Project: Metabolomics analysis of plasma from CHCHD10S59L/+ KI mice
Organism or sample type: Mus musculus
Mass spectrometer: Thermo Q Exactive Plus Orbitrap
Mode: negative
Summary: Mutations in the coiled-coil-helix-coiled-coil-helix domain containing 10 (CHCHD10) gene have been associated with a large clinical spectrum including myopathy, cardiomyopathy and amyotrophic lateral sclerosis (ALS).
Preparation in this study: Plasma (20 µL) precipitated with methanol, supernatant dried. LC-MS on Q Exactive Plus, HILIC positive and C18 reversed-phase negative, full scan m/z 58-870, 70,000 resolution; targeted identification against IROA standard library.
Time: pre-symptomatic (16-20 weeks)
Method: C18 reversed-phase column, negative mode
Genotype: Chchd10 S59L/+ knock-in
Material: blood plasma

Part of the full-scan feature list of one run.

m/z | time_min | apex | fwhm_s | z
185.118 | 10.41 | 1.2e6 | 4 | 1
200.129 | 10.46 | 1.5e6 | 3 | 1
245.140 | 10.46 | 1.1e6 | 4 | 1
187.134 | 10.47 | 2.9e6 | 4 | 1
399.251 | 10.48 | 2.2e6 | 4 | 1
339.229 | 10.51 | 7.7e6 | 3 | 1
228.161 | 10.56 | 1.0e7 | 3 | 1
296.148 | 10.56 | 1.2e6 | 3 | 1
116.920 | 10.58 | 3.5e6 | 124 | -
113.925 | 10.59 | 1.4e6 | 73 | -
130.943 | 10.59 | 1.3e7 | 6 | -
323.235 | 10.59 | 9.9e6 | 3 | 1
386.230 | 10.59 | 1.7e6 | 4 | 1
369.240 | 10.60 | 2.3e8 | 3 | 1
359.212 | 10.60 | 1.3e7 | 3 | 1
283.156 | 10.60 | 1.7e6 | 4 | 1
455.186 | 10.61 | 4.8e6 | 5 | 1
437.228 | 10.61 | 2.0e6 | 4 | -
131.943 | 10.61 | 1.3e6 | 6 | 1
339.230 | 10.63 | 2.2e6 | 3 | 1
287.151 | 10.68 | 3.1e6 | 3 | 1
169.086 | 10.71 | 7.0e6 | 3 | 1
143.070 | 10.71 | 2.3e6 | 9 | 1
125.096 | 10.71 | 1.7e6 | 3 | 1
237.075 | 10.71 | 1.6e6 | 3 | 1
374.255 | 10.72 | 3.7e6 | 7 | 1
372.240 | 10.72 | 1.5e6 | 8 | 1
157.086 | 10.72 | 1.5e6 | 3 | -
168.989 | 10.73 | 1.6e7 | 6 | 1
212.979 | 10.73 | 7.1e6 | 6 | -
173.118 | 10.74 | 1.4e6 | 3 | 1
283.156 | 10.76 | 1.3e6 | 4 | 1
215.129 | 10.77 | 5.1e7 | 3 | 1
265.149 | 10.77 | 3.2e6 | 69 | -
237.111 | 10.77 | 1.1e7 | 3 | 1
305.099 | 10.77 | 2.4e6 | 3 | 1
343.159 | 10.82 | 1.3e6 | 3 | 1
199.134 | 10.87 | 2.0e6 | 4 | 1
227.129 | 10.93 | 3.5e6 | 3 | 1
383.256 | 10.93 | 3.0e6 | 5 | 1
